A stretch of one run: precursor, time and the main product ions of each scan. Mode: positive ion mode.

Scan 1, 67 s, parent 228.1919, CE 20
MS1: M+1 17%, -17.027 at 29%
67.054 39
95.085 100
109.101 49

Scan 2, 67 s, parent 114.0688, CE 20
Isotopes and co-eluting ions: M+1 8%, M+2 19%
70.065 100
114.067 76

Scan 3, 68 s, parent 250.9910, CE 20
196.964 55
223.977 100
241.986 78

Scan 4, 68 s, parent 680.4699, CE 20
607.392 29
608.392 12
663.454 100
664.460 53
665.461 15

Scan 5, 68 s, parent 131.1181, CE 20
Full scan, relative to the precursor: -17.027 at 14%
86.097 100

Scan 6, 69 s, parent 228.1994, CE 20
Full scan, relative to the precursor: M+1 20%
67.054 50
95.086 100
109.101 50

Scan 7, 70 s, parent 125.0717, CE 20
84.044 87
125.070 100

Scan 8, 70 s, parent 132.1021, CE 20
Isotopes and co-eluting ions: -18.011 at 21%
86.096 100

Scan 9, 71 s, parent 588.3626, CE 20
114.066 100
116.072 17
118.086 15

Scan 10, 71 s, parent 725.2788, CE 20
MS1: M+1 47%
250.987 17
363.172 32
419.235 60
420.237 22
475.297 100
476.302 34
725.283 22

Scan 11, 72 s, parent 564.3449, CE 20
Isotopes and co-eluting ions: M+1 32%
90.055 100
363.173 70
475.299 76
564.342 63

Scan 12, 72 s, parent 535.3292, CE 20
363.172 70
419.234 61
475.302 100
476.296 51

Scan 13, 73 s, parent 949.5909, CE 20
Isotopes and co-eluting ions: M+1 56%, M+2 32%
419.237 16
473.959 7
475.298 100
476.301 24
477.304 6
949.587 32

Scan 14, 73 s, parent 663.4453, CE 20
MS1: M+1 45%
551.334 96
607.389 100
608.395 94

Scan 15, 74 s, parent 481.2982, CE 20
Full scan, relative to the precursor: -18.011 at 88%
365.319 53
463.286 100

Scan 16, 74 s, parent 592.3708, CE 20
114.068 34
116.071 44
118.086 100

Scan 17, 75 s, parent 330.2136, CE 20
91.055 100
149.022 96

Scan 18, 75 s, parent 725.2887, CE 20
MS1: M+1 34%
363.172 33
419.234 45
475.298 100
476.305 48

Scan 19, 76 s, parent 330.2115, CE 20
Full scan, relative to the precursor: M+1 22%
91.054 100

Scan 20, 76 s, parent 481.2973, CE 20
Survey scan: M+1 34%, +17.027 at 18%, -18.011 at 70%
463.290 100
464.294 37

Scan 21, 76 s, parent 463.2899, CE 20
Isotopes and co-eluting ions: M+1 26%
463.289 100

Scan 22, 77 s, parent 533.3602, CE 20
363.172 54
419.234 81
475.295 100

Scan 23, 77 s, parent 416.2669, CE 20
119.086 100
319.284 97

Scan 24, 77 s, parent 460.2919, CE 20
89.059 78
363.311 100

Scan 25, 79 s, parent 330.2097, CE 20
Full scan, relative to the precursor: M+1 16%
91.054 100

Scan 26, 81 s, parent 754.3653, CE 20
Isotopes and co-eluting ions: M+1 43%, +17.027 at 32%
271.204 31
272.209 9
288.233 100
289.236 23
290.247 14
388.214 23

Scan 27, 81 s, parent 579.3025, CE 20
271.205 52
288.230 100

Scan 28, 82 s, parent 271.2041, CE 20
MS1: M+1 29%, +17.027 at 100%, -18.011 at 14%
253.196 100

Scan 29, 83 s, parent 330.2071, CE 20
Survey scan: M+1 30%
91.055 100

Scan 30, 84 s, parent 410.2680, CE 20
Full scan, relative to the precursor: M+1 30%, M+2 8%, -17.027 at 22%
71.085 12
81.070 8
83.085 9
85.101 12
95.086 18
98.984 13
109.101 8
155.010 93
156.012 7
239.236 16
393.239 100
394.242 26

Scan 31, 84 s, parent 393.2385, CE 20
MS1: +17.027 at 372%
155.010 100

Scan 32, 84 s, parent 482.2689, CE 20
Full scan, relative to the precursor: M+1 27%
155.010 100

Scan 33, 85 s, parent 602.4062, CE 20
602.409 100

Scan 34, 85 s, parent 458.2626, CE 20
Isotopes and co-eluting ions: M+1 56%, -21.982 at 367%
155.010 100
287.236 75
289.252 72

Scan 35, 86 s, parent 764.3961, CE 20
288.232 100

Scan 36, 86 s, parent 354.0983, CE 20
354.105 100

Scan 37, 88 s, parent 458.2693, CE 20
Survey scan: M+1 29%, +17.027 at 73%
155.010 67
287.235 100
441.240 67

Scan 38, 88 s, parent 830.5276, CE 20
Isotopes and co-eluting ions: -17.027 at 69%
155.012 15
393.241 100
394.246 22
410.266 96
411.272 19
419.257 31
421.270 60
422.269 13
436.283 43
438.299 56
439.301 16
814.508 12

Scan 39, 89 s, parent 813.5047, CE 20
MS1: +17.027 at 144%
155.010 47
393.239 100
394.244 33
419.255 40
421.270 76
422.274 20
813.507 32

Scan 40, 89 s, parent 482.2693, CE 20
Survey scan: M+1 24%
90.054 69
121.101 39
155.010 100
311.238 49

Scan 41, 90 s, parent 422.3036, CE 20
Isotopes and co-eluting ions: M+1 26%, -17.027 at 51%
69.070 8
71.085 12
81.069 7
83.085 9
97.101 10
98.984 25
111.116 7
155.010 100
171.136 9
405.281 11
407.256 12

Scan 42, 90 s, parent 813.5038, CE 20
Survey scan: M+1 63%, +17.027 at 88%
155.010 46
393.240 100
394.245 26
410.267 11
419.257 29
421.271 58
422.274 16
813.505 18

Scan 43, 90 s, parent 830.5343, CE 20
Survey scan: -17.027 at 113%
155.010 18
393.240 90
394.244 21
410.267 100
411.270 18
419.257 42
420.258 17
421.273 54
422.275 15
436.281 47
437.287 18
438.300 52
439.299 16
813.501 13

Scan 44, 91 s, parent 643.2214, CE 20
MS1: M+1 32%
250.988 100
393.239 42

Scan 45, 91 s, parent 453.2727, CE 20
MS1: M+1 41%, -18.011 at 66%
155.011 87
393.242 100

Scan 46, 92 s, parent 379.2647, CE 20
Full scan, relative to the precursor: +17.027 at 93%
155.009 100
365.208 71

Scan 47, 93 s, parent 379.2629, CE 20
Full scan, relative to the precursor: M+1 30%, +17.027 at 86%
155.010 100
365.211 56

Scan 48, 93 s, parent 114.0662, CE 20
70.065 100
114.067 71

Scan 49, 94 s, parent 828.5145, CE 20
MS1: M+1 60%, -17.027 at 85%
155.010 21
393.239 100
394.241 18
410.267 82
419.255 38
421.269 60
434.266 26
436.283 46
438.297 47
813.504 19

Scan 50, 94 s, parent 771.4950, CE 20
155.010 69
379.258 70
393.240 100

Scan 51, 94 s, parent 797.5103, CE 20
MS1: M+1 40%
155.011 41
393.238 100
410.266 56

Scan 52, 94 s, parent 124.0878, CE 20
122.096 100

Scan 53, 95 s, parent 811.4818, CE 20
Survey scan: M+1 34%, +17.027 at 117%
155.010 50
393.240 100
421.274 82

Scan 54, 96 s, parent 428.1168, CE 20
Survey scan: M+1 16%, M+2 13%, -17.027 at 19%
119.085 4
206.048 100
207.050 10
208.043 4
223.074 58
224.077 6

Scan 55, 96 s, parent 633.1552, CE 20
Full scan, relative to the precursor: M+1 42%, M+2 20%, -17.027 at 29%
206.048 61
207.050 7
223.074 100
224.078 10
225.071 4
411.087 10
428.115 18
429.117 4

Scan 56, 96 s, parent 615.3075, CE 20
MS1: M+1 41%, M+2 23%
393.241 78
394.246 21
410.266 100
411.268 27

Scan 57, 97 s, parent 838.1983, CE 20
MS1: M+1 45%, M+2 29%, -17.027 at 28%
206.047 21
223.075 100
224.077 9
225.071 5
411.090 20
412.092 5
428.115 95
429.120 17
430.114 11
616.134 5
633.158 16
634.160 5

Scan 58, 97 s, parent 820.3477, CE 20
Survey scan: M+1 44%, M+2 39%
206.048 7
223.075 23
393.239 12
410.266 100
411.269 23
615.308 10

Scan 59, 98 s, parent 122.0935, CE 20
122.096 100

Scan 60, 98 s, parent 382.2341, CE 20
155.010 86
365.208 100

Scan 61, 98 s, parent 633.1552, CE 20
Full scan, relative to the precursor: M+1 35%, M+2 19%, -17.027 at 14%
206.048 51
207.052 4
208.045 2
223.075 100
224.077 8
225.070 5
411.088 9
428.117 13
429.115 3

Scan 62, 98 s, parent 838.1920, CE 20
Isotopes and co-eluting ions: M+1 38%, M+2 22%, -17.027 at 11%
206.048 19
223.074 100
224.078 8
225.070 5
411.090 16
412.091 3
428.116 87
429.118 14
430.113 10
616.133 5
633.157 15
634.157 5
635.154 3

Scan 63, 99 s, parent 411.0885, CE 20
69.069 4
71.086 15
81.070 5
83.086 9
85.101 11
95.085 18
97.102 4
98.984 11
109.102 9
123.117 6
155.010 100
239.236 13
393.240 95
394.243 25

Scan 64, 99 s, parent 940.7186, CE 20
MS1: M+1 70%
206.047 28
223.074 90
411.091 16
428.116 100
429.118 22
430.114 14
633.156 50
633.665 16
634.158 18

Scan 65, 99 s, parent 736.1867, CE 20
206.050 48
223.072 100
428.117 45

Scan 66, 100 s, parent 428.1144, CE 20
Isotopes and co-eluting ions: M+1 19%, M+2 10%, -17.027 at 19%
206.048 100
207.050 7
208.043 4
223.074 54
224.076 5
225.071 3

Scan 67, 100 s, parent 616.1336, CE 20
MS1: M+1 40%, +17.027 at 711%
393.240 100
410.266 90

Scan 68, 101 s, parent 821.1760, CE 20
206.049 14
223.075 23
393.241 12
410.267 100
411.273 25

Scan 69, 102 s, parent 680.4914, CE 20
663.455 100
664.460 70

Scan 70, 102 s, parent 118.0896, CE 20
72.081 100

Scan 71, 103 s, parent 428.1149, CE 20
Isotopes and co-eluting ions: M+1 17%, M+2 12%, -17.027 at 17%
206.048 100
207.050 9
208.043 5
223.074 63
224.078 5
225.073 4

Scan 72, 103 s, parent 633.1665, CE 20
206.047 59
207.051 4
208.045 2
223.074 100
224.077 8
225.070 4
411.089 10
428.116 16
429.116 3

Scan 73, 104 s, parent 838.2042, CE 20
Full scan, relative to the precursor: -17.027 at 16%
206.048 21
223.074 100
224.078 6
225.071 5
411.089 21
412.092 4
428.117 88
429.119 15
430.112 8
616.119 2
633.160 14
634.155 6
635.154 3

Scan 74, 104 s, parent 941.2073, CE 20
206.047 23
223.074 91
411.089 22
428.116 100
429.120 21
633.159 66
634.155 23

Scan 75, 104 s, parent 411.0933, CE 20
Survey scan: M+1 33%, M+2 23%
69.070 9
71.085 21
83.085 6
85.101 10
95.085 14
97.101 6
98.984 15
109.102 9
155.010 94
206.049 7
239.239 11
393.240 100
394.243 22

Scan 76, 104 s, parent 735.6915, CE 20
223.074 100

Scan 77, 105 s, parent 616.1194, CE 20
393.243 66
410.265 100

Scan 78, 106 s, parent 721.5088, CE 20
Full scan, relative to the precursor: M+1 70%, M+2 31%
607.392 16
663.453 100
664.458 42
721.509 69

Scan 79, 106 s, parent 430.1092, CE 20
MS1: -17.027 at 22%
119.085 5
206.048 100
207.051 11
208.046 6
223.074 44
224.076 5
225.072 3

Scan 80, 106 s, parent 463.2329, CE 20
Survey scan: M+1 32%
287.200 100

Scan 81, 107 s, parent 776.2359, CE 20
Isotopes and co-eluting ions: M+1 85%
114.067 48
223.064 18
297.083 23
299.063 21
355.070 38
371.101 100
372.101 49
373.098 18
429.091 25
445.120 43
446.117 18
503.112 17
776.235 41

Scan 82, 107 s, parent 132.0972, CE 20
86.097 100

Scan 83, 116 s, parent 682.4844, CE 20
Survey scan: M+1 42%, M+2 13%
89.060 39
101.096 21
103.076 24
115.112 16
133.086 32
145.122 27
147.101 22
159.138 20
177.112 12
191.128 13
607.394 13
663.454 69
664.457 35
682.486 100

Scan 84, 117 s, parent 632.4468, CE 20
89.060 51
101.096 29
103.075 36
115.112 21
133.085 42
145.122 32
147.101 27
159.138 28
177.112 17
189.148 12
191.127 16
622.938 12
623.436 11
632.450 100

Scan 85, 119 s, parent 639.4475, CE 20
87.080 9
89.060 49
101.096 24
103.076 28
115.112 16
131.107 10
133.086 43
145.122 25
147.101 24
159.138 18
177.111 17
191.127 14
630.940 10
639.452 100

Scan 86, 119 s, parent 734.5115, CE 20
89.060 31
101.096 18
103.075 20
115.112 14
133.085 30
145.122 21
147.101 21
159.138 19
177.112 12
189.149 10
191.127 12
203.164 8
732.512 10
734.518 100

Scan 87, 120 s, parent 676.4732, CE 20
89.060 49
101.096 23
103.075 35
115.111 17
133.085 48
145.122 28
147.101 33
159.137 25
161.116 12
177.112 18
191.127 19
663.455 20
674.480 19
676.479 100

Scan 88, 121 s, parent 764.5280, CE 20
89.060 38
101.060 10
101.096 17
103.075 27
115.111 16
133.086 36
145.122 22
147.101 28
159.138 23
161.117 10
177.112 10
191.128 16
762.543 53
764.535 100

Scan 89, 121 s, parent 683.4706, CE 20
89.060 64
101.096 26
103.076 36
115.112 18
133.086 53
145.122 27
147.102 35
159.138 23
177.112 21
189.149 12
191.127 18
664.460 18
681.477 14
683.481 100

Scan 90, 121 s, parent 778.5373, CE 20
89.060 31
101.096 11
103.075 19
115.112 12
117.091 10
133.086 27
145.122 19
147.101 21
159.137 19
177.112 13
191.127 14
203.163 9
776.546 17
778.543 100

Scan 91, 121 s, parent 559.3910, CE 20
89.060 100
101.059 17
101.096 33
103.075 67
115.112 20
133.086 66
145.122 30
147.101 47
159.138 24
177.111 19
191.128 20
549.890 17
550.883 17
559.394 46

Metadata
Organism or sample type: Homo sapiens
Acquired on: Bruker Impact II QqTOF
Preparation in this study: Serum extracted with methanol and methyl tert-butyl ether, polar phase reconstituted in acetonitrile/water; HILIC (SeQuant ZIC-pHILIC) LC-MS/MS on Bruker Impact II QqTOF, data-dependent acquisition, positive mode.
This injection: material: serum; method: HILIC; SeQuant ZIC-pHILIC Column; Bruker Impact II QqTOF; clinical group: compensated NAFLD-related cirrhosis; chromatography: HILIC; SeQuant ZIC-pHILIC Column
Data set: Cirrhosis-related metabolomics study
Accession: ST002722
